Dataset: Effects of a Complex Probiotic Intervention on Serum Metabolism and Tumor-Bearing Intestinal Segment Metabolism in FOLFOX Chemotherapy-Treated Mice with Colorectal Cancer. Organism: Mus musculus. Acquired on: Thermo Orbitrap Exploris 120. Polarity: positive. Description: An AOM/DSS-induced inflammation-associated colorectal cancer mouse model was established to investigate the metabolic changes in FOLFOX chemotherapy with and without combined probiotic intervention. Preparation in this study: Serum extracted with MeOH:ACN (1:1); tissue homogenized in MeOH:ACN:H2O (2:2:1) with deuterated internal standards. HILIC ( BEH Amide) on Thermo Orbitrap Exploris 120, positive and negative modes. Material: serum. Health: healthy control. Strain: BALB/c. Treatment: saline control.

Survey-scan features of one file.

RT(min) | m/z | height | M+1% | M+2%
1.98 | 497.405 | 3.2e6 | - | -
1.99 | 991.673 | 6.8e8 | 54 | 16
1.99 | 502.293 | 7.0e7 | 29 | -
1.99 | 518.322 | 6.4e7 | 26 | -
1.99 | 534.296 | 3.5e7 | 29 | 9
1.99 | 110.186 | 3.1e7 | - | -
1.99 | 997.625 | 1.9e7 | 46 | 27
1.99 | 510.391 | 1.4e7 | 28 | -
1.99 | 1013.655 | 8.8e6 | 73 | -
1.99 | 110.409 | 4.0e6 | - | -
1.99 | 1001.651 | 3.3e6 | 89 | -
2.00 | 482.325 | 8.3e7 | 25 | 4
2.00 | 494.324 | 7.6e7 | 25 | -
2.00 | 852.559 | 2.7e7 | 52 | 29
2.00 | 508.376 | 2.4e7 | 30 | -
2.00 | 989.656 | 2.2e7 | 51 | -
2.00 | 977.655 | 2.1e7 | 49 | 12
2.00 | 575.503 | 1.5e7 | 38 | -
2.00 | 1003.714 | 4.8e6 | 64 | -
2.00 | 504.306 | 4.7e6 | - | -
2.00 | 836.537 | 3.9e6 | - | -
2.02 | 480.309 | 3.3e7 | 24 | -
2.02 | 973.625 | 2.3e7 | 57 | -
2.02 | 963.637 | 3.9e6 | 64 | -
2.03 | 478.293 | 1.6e8 | 26 | -
2.03 | 500.275 | 6.2e6 | 26 | -
2.03 | 955.578 | 5.9e6 | 61 | -
2.03 | 506.361 | 5.1e6 | 26 | -
2.03 | 949.624 | 3.7e6 | 56 | -
2.03 | 516.249 | 3.4e6 | 27 | -
2.04 | 482.360 | 1.4e8 | 27 | 4
2.04 | 454.293 | 7.7e7 | 24 | 4
2.04 | 468.309 | 4.2e7 | 25 | 4
2.04 | 476.276 | 5.4e6 | 25 | -
2.04 | 931.578 | 5.2e6 | 47 | -
2.04 | 480.344 | 4.7e6 | 26 | -
2.04 | 504.343 | 3.8e6 | 27 | -
2.04 | 540.366 | 3.2e6 | 30 | -
2.05 | 468.343 | 8.3e6 | 28 | 5
2.05 | 74.096 | 5.3e6 | 5 | -
2.05 | 758.570 | 4.1e6 | 47 | -
2.06 | 174.103 | 4.1e6 | 14 | -
2.07 | 288.217 | 3.1e6 | 15 | -
2.08 | 454.329 | 4.3e6 | 24 | 4
2.10 | 560.335 | 4.4e6 | 30 | -
2.14 | 540.366 | 1.4e7 | 29 | 6
2.20 | 512.335 | 9.9e6 | 27 | 5
2.26 | 112.051 | 3.7e6 | 4 | -
2.27 | 260.186 | 1.3e7 | 14 | 1
2.27 | 244.093 | 3.5e6 | 10 | -
2.31 | 190.087 | 8.6e6 | 12 | -
2.31 | 207.113 | 7.5e6 | 11 | -
2.34 | 160.076 | 8.0e6 | 11 | -
2.34 | 177.102 | 3.9e6 | 11 | -
2.42 | 190.098 | 4.7e7 | 11 | -
2.42 | 173.071 | 3.5e7 | 11 | -
2.42 | 246.170 | 2.3e7 | 13 | 1
2.42 | 175.087 | 3.1e6 | 11 | -
2.45 | 347.150 | 3.4e6 | 21 | -
2.54 | 603.293 | 2.0e7 | 32 | -
2.54 | 621.304 | 1.2e7 | 33 | 11
2.54 | 111.055 | 6.8e6 | 6 | -
2.54 | 638.331 | 4.5e6 | 33 | -
2.58 | 232.154 | 6.8e7 | 12 | 1
2.58 | 166.086 | 5.8e7 | 10 | -
2.58 | 120.081 | 1.3e7 | 9 | -
2.58 | 158.118 | 3.9e6 | 8 | -
2.62 | 188.071 | 2.1e7 | 12 | 1
2.62 | 205.097 | 1.2e7 | 12 | -
2.63 | 104.107 | 2.0e8 | 0 | -
2.63 | 135.121 | 1.3e7 | 0 | 1
2.63 | 105.110 | 1.1e7 | 2 | -
2.63 | 89.115 | 4.2e6 | 6 | -
2.65 | 221.186 | 4.8e7 | 11 | 1
2.65 | 86.096 | 1.3e7 | - | -
2.66 | 118.086 | 1.8e8 | 0 | -
2.66 | 235.165 | 2.8e7 | 11 | 1
2.66 | 119.089 | 9.5e6 | 2 | -
2.66 | 140.068 | 6.2e6 | 5 | -
2.66 | 127.143 | 5.5e6 | 5 | -
2.66 | 273.121 | 3.5e6 | 13 | 6
2.67 | 257.147 | 2.3e7 | 11 | 1
2.67 | 144.102 | 5.9e6 | 8 | -
2.67 | 156.042 | 4.4e6 | 6 | 8
2.70 | 456.332 | 5.5e6 | 27 | -
2.73 | 132.102 | 6.7e7 | 7 | -
2.73 | 86.096 | 2.9e7 | 5 | -
2.75 | 179.005 | 1.4e7 | 5 | -
2.75 | 111.055 | 3.6e6 | 5 | -
2.76 | 173.071 | 9.2e6 | 11 | -
2.76 | 190.098 | 6.0e6 | 9 | -
2.77 | 205.068 | 1.0e7 | 6 | -
2.77 | 282.120 | 7.7e6 | 13 | -
2.77 | 220.108 | 4.7e6 | 12 | -
2.80 | 138.055 | 9.3e7 | 8 | -
2.80 | 218.139 | 7.6e7 | 11 | 1
2.80 | 203.053 | 5.0e7 | 7 | 1
2.80 | 160.037 | 1.3e7 | 7 | -
2.80 | 158.067 | 4.0e6 | 4 | -
2.80 | 582.121 | 3.7e6 | 21 | -
2.81 | 290.076 | 1.4e7 | 22 | -
2.81 | 176.011 | 4.3e6 | 7 | 7
2.81 | 200.044 | 4.3e6 | 14 | -
2.84 | 150.058 | 3.8e7 | 6 | 4
2.84 | 133.032 | 6.8e6 | 5 | 4
2.85 | 175.119 | 3.3e6 | 6 | -
2.86 | 139.050 | 3.5e7 | 7 | -
2.87 | 126.022 | 1.0e8 | 2 | 4
2.87 | 251.037 | 8.7e6 | 4 | 9
2.87 | 501.066 | 5.5e6 | 11 | 18
2.87 | 626.081 | 4.3e6 | 19 | 26
2.88 | 148.004 | 4.8e6 | - | -
2.91 | 387.036 | 8.4e6 | 34 | -
2.91 | 388.035 | 3.8e6 | 27 | -
2.92 | 203.053 | 5.6e7 | 7 | -
2.92 | 395.025 | 1.5e7 | - | -
2.92 | 413.998 | 6.6e6 | 9 | 12
2.92 | 219.027 | 6.4e6 | 7 | 7
2.92 | 396.023 | 4.7e6 | - | -
2.92 | 344.032 | 3.8e6 | 8 | -
2.92 | 469.047 | 3.5e6 | 13 | 9
2.92 | 395.526 | 3.3e6 | - | -
2.92 | 262.552 | 3.1e6 | 17 | -
2.93 | 391.102 | 5.0e6 | - | -
2.93 | 137.071 | 3.8e6 | 7 | -
2.94 | 104.071 | 1.7e7 | 4 | -
2.94 | 407.076 | 4.3e6 | 15 | 7
2.96 | 118.086 | 6.1e7 | 6 | -
2.96 | 72.081 | 2.6e7 | 5 | -
2.98 | 229.155 | 2.7e7 | 12 | -
3.01 | 204.123 | 1.0e8 | 10 | 1
3.01 | 136.940 | 2.9e7 | 5 | 32
3.02 | 242.079 | 7.8e7 | 10 | 7
3.02 | 445.195 | 2.3e7 | 20 | 7
3.02 | 183.005 | 1.3e7 | 6 | 7
3.02 | 543.172 | 1.1e7 | 22 | 15
3.02 | 193.998 | 4.2e6 | 5 | 14
3.02 | 641.149 | 3.1e6 | - | -
3.03 | 136.940 | 6.0e7 | 2 | 15
3.03 | 176.875 | 4.8e7 | 1 | 22
3.03 | 234.917 | 3.5e7 | 5 | 21
3.03 | 332.894 | 3.2e7 | 7 | 28
3.03 | 340.056 | 2.0e7 | 12 | 13
3.03 | 94.930 | 1.4e7 | - | -
3.03 | 438.033 | 1.0e7 | 15 | 23
3.03 | 528.848 | 9.3e6 | 11 | 42
3.03 | 536.010 | 7.8e6 | 17 | 28
3.03 | 430.871 | 6.5e6 | 8 | 34
3.03 | 626.825 | 5.2e6 | 15 | 35
3.03 | 470.806 | 4.7e6 | 8 | 45
3.03 | 290.884 | 4.6e6 | 4 | 29
3.03 | 372.829 | 4.3e6 | 4 | 37
3.03 | 633.987 | 3.9e6 | - | -
3.04 | 191.982 | 8.7e6 | 5 | 15
3.04 | 387.936 | 3.5e6 | 11 | 32
3.08 | 116.071 | 1.2e7 | 6 | -
3.10 | 120.102 | 4.7e6 | 5 | -
3.14 | 198.087 | 4.3e6 | 9 | -
3.17 | 248.149 | 1.2e7 | 12 | 1
3.19 | 256.082 | 3.1e6 | 12 | -
3.22 | 76.076 | 8.1e7 | 0 | -
3.22 | 151.144 | 6.9e7 | 6 | -
3.22 | 84.126 | 4.8e6 | 3 | 3
3.24 | 160.200 | 4.1e7 | 6 | -
3.24 | 85.132 | 4.0e7 | - | -
3.24 | 169.257 | 9.0e6 | 6 | -
3.24 | 159.194 | 5.1e6 | - | -
3.29 | 128.953 | 5.5e7 | - | -
3.29 | 480.927 | 1.5e7 | - | -
3.29 | 398.924 | 1.1e7 | - | -
3.29 | 250.949 | 8.5e6 | - | -
3.29 | 316.921 | 8.2e6 | - | -
3.29 | 832.900 | 6.1e6 | - | -
3.29 | 603.931 | 5.7e6 | - | -
3.29 | 750.897 | 5.0e6 | - | -
3.29 | 521.928 | 4.9e6 | - | -
3.29 | 668.894 | 4.7e6 | - | -
3.30 | 84.558 | 4.8e6 | - | -
3.30 | 375.966 | 3.9e6 | - | -
3.30 | 93.669 | 3.1e6 | - | -
3.31 | 186.995 | 2.5e8 | 4 | 1
3.31 | 104.992 | 2.4e8 | 2 | -
3.31 | 539.972 | 1.0e7 | 24 | -
3.31 | 989.985 | 8.4e6 | - | -
3.31 | 826.481 | 5.9e6 | - | -
3.31 | 990.487 | 4.9e6 | - | -
3.31 | 1031.489 | 3.6e6 | 103 | -
3.31 | 78.109 | 3.5e6 | - | -
3.32 | 268.998 | 6.4e8 | 7 | 1
3.32 | 433.004 | 3.6e8 | 12 | 2
3.32 | 515.007 | 3.3e8 | 14 | 3
3.32 | 597.010 | 2.6e8 | 16 | 4
3.32 | 679.013 | 2.1e8 | 17 | 5
3.32 | 351.001 | 1.8e8 | 9 | 2
3.32 | 761.016 | 1.7e8 | 19 | 5
3.32 | 843.019 | 1.3e8 | 22 | 6
3.32 | 925.022 | 8.4e7 | 24 | 6
3.32 | 1007.026 | 5.6e7 | 28 | 8
3.32 | 690.994 | 3.4e7 | 12 | -
3.32 | 1089.029 | 2.9e7 | 28 | 7
3.32 | 772.997 | 2.7e7 | 16 | -
3.32 | 802.018 | 2.3e7 | 49 | -
3.32 | 813.998 | 2.3e7 | 19 | -
3.32 | 720.015 | 2.2e7 | 17 | -
3.32 | 855.000 | 2.1e7 | 21 | -
3.32 | 896.001 | 1.9e7 | 21 | -
3.32 | 884.020 | 1.5e7 | 54 | -
3.32 | 978.005 | 1.3e7 | 26 | -
3.32 | 966.024 | 1.2e7 | 60 | -
3.32 | 1171.032 | 1.2e7 | 31 | 8
3.32 | 691.495 | 1.2e7 | 10 | -
3.32 | 732.497 | 1.2e7 | 18 | -
3.32 | 773.498 | 1.2e7 | 9 | -
3.32 | 609.492 | 1.1e7 | 37 | -
3.32 | 527.489 | 1.1e7 | 36 | -
3.32 | 75.446 | 1.1e7 | - | -
3.32 | 843.521 | 9.7e6 | 11 | -
3.32 | 761.517 | 9.3e6 | 11 | -
3.32 | 1048.029 | 9.3e6 | 26 | -
3.32 | 855.501 | 9.1e6 | 15 | -
3.32 | 84.558 | 8.7e6 | - | -
3.32 | 1060.009 | 8.6e6 | 27 | -
3.32 | 720.516 | 8.6e6 | 44 | -
3.32 | 925.524 | 8.5e6 | 10 | -
3.32 | 896.503 | 7.9e6 | 14 | -
3.32 | 1112.990 | 7.1e6 | 31 | -
3.32 | 1101.011 | 7.0e6 | 67 | -
3.32 | 978.506 | 6.9e6 | - | -
3.32 | 93.669 | 6.0e6 | - | -
3.32 | 867.482 | 6.0e6 | 15 | -
3.32 | 1019.509 | 5.6e6 | - | -
3.32 | 1048.530 | 5.1e6 | - | -
3.32 | 1007.529 | 5.0e6 | - | -
3.32 | 949.485 | 4.7e6 | 173 | -
3.32 | 1142.012 | 4.5e6 | 81 | -
3.32 | 1194.993 | 4.3e6 | - | -
3.32 | 1089.531 | 4.0e6 | 200 | -
3.32 | 638.514 | 3.8e6 | - | -
3.32 | 1183.014 | 3.7e6 | - | -
3.32 | 102.781 | 3.7e6 | - | -
3.32 | 1072.491 | 3.5e6 | - | -
3.32 | 1130.534 | 3.3e6 | - | -
3.33 | 702.974 | 7.8e7 | 16 | 3
3.33 | 784.977 | 7.1e7 | 19 | 3
3.33 | 567.989 | 5.2e7 | 9 | -
3.33 | 866.980 | 5.1e7 | 21 | 5
3.33 | 526.988 | 4.4e7 | 9 | -
3.33 | 608.991 | 3.8e7 | 11 | -
3.33 | 649.992 | 3.7e7 | 12 | -
3.33 | 948.984 | 3.4e7 | 24 | -
3.33 | 731.995 | 3.1e7 | 14 | -
3.33 | 937.003 | 1.6e7 | 18 | -
3.33 | 1030.987 | 1.6e7 | 23 | -
3.33 | 568.491 | 1.5e7 | 6 | -
3.33 | 650.494 | 1.2e7 | 12 | -
3.33 | 1019.007 | 1.2e7 | 26 | -
3.33 | 907.982 | 1.1e7 | 21 | -
3.33 | 638.012 | 1.1e7 | 12 | -
3.33 | 814.500 | 1.0e7 | 10 | -
3.33 | 937.505 | 8.3e6 | 19 | -
3.33 | 1071.989 | 6.4e6 | 25 | -
3.33 | 679.515 | 5.7e6 | - | -
3.33 | 485.987 | 5.1e6 | - | -
3.33 | 1130.033 | 5.1e6 | 28 | -
3.33 | 1060.510 | 4.9e6 | - | -
3.33 | 1153.991 | 3.6e6 | 26 | -
3.33 | 87.220 | 3.3e6 | - | -
3.34 | 104.992 | 2.3e8 | 2 | 1
3.34 | 620.971 | 8.0e7 | 14 | 3
3.34 | 743.976 | 1.7e7 | - | -
3.34 | 661.973 | 1.6e7 | 16 | -
3.34 | 825.979 | 1.4e7 | 20 | -
3.34 | 785.479 | 6.5e6 | 11 | -
3.34 | 472.997 | 6.0e6 | 12 | -
3.34 | 703.476 | 5.7e6 | 11 | -
3.34 | 908.484 | 5.1e6 | - | -
3.34 | 580.472 | 5.0e6 | 39 | -
3.34 | 621.473 | 4.8e6 | - | -
3.34 | 1083.969 | 3.6e6 | 70 | -
3.35 | 538.968 | 8.6e7 | - | -
3.35 | 456.965 | 6.0e7 | 10 | 3
3.35 | 579.970 | 1.9e7 | 11 | -
3.35 | 497.967 | 1.4e7 | 7 | -
3.35 | 796.958 | 8.4e6 | 51 | -
3.35 | 837.959 | 8.2e6 | - | -
3.35 | 878.961 | 7.0e6 | 20 | -
3.35 | 744.478 | 6.8e6 | 9 | -
3.35 | 919.963 | 6.8e6 | 20 | -
3.35 | 960.964 | 6.4e6 | 16 | -
3.35 | 662.475 | 5.6e6 | 46 | -
3.35 | 539.470 | 5.5e6 | - | -
3.35 | 1001.966 | 4.9e6 | 23 | -
3.35 | 1042.967 | 4.1e6 | 66 | -
3.35 | 756.458 | 4.0e6 | - | -
3.35 | 715.457 | 4.0e6 | - | -
3.35 | 390.994 | 3.8e6 | - | -
3.35 | 838.461 | 3.8e6 | - | -
3.35 | 950.960 | 3.3e6 | 32 | -
3.35 | 498.469 | 3.3e6 | 31 | -
3.36 | 292.959 | 6.6e7 | 6 | 2
3.36 | 374.962 | 4.9e7 | - | -
3.36 | 808.939 | 2.1e7 | 17 | -
3.36 | 726.936 | 2.1e7 | 15 | -
3.36 | 890.942 | 1.3e7 | 19 | -
3.36 | 714.955 | 1.2e7 | 12 | -
3.36 | 673.954 | 1.2e7 | - | -
3.36 | 550.949 | 1.1e7 | 7 | -
3.36 | 755.957 | 1.1e7 | 12 | -
3.36 | 591.951 | 1.1e7 | - | -
3.36 | 509.948 | 1.0e7 | - | -
3.36 | 632.952 | 9.9e6 | - | -
3.36 | 578.961 | 9.9e6 | - | -
3.36 | 972.945 | 7.7e6 | 20 | -
3.36 | 767.937 | 7.5e6 | - | -
3.36 | 849.940 | 6.5e6 | 19 | -
3.36 | 1054.948 | 5.4e6 | 25 | -
3.36 | 660.964 | 4.6e6 | - | -
3.36 | 931.943 | 4.3e6 | 23 | -
3.36 | 786.953 | 3.9e6 | 21 | -
3.36 | 674.455 | 3.8e6 | - | -
3.36 | 943.924 | 3.7e6 | - | -
3.36 | 468.946 | 3.5e6 | - | -
3.36 | 902.922 | 3.4e6 | - | -
3.36 | 1013.947 | 3.4e6 | - | -
3.37 | 226.988 | 4.1e7 | 4 | -
3.37 | 644.933 | 2.3e7 | 10 | -
3.37 | 562.930 | 1.8e7 | 13 | -
3.37 | 480.927 | 1.7e7 | 8 | -
3.37 | 496.958 | 1.4e7 | - | -
3.37 | 414.955 | 1.1e7 | 8 | -
3.37 | 685.934 | 9.0e6 | - | -
3.37 | 832.900 | 6.7e6 | 22 | -
3.37 | 750.897 | 6.3e6 | 18 | -
3.37 | 603.931 | 6.0e6 | 10 | -
3.37 | 697.915 | 5.4e6 | 11 | -
3.37 | 521.928 | 5.3e6 | - | -
3.37 | 779.918 | 5.1e6 | - | -
3.37 | 738.916 | 5.1e6 | - | -
3.37 | 656.913 | 5.0e6 | - | -
3.37 | 820.919 | 4.6e6 | - | -
3.37 | 861.921 | 4.6e6 | - | -
3.37 | 615.912 | 4.4e6 | - | -
3.37 | 622.950 | 4.2e6 | 17 | -
3.37 | 914.903 | 3.5e6 | - | -
3.37 | 533.909 | 3.4e6 | - | -
3.37 | 791.898 | 3.3e6 | - | -
3.37 | 704.950 | 3.1e6 | 23 | -
3.38 | 128.953 | 7.4e7 | 1 | -
3.38 | 398.924 | 1.5e7 | 7 | -
3.38 | 250.949 | 1.3e7 | 4 | -
3.38 | 332.952 | 1.3e7 | 5 | -
3.38 | 298.025 | 1.0e7 | - | -
3.38 | 668.894 | 5.7e6 | 14 | -
3.38 | 586.891 | 4.9e6 | - | -
3.38 | 520.919 | 4.9e6 | - | -
3.38 | 602.922 | 3.9e6 | - | -
3.38 | 492.907 | 3.1e6 | - | -
3.40 | 316.921 | 1.1e7 | 5 | -
3.40 | 134.019 | 8.7e6 | - | -
3.40 | 340.047 | 5.0e6 | - | -
3.40 | 438.916 | 4.7e6 | 14 | -
3.40 | 504.888 | 4.0e6 | - | -
3.40 | 321.986 | 3.2e6 | - | -
3.41 | 154.059 | 3.6e7 | 5 | -
3.41 | 176.041 | 3.1e7 | 5 | -
3.41 | 136.048 | 1.6e7 | - | -
3.41 | 258.044 | 5.7e6 | - | -
3.41 | 364.008 | 3.1e6 | - | -
3.42 | 132.077 | 8.9e7 | 4 | -
3.42 | 356.913 | 4.8e6 | - | -
3.42 | 422.885 | 4.4e6 | 5 | -
3.43 | 234.918 | 8.9e6 | 3 | -
3.43 | 168.946 | 4.5e6 | - | -
3.44 | 274.910 | 1.1e7 | 2 | 1
3.44 | 184.094 | 8.0e6 | 8 | -
3.44 | 340.882 | 6.6e6 | 4 | 2
3.44 | 380.874 | 3.7e6 | 4 | -
3.44 | 446.846 | 3.4e6 | 5 | -
3.45 | 162.112 | 2.6e8 | 8 | 1
3.51 | 146.092 | 9.0e6 | 5 | -
3.60 | 148.043 | 3.6e7 | 5 | 5
3.60 | 229.155 | 1.5e7 | 12 | 1
3.60 | 241.095 | 5.8e6 | 7 | -
3.60 | 217.130 | 4.3e6 | 8 | 10
3.61 | 112.087 | 4.7e6 | 6 | -
3.63 | 110.108 | 1.2e7 | 5 | -
3.66 | 267.134 | 1.3e7 | 14 | -
3.68 | 146.118 | 4.0e7 | 7 | -
3.70 | 147.076 | 3.5e7 | 6 | 1
3.70 | 130.050 | 1.5e7 | 5 | 1
3.70 | 169.058 | 4.4e6 | 5 | -
3.73 | 304.175 | 7.1e6 | 15 | -
3.74 | 160.133 | 2.0e8 | 8 | -
3.74 | 296.066 | 1.9e7 | 9 | 7
3.75 | 258.110 | 7.6e8 | 9 | 1
3.75 | 537.195 | 2.2e8 | 18 | 4
3.75 | 280.092 | 1.1e8 | 9 | 1
3.75 | 794.297 | 3.6e7 | 29 | 8
3.75 | 515.213 | 2.3e7 | 18 | -
3.75 | 553.169 | 1.6e7 | 20 | 10
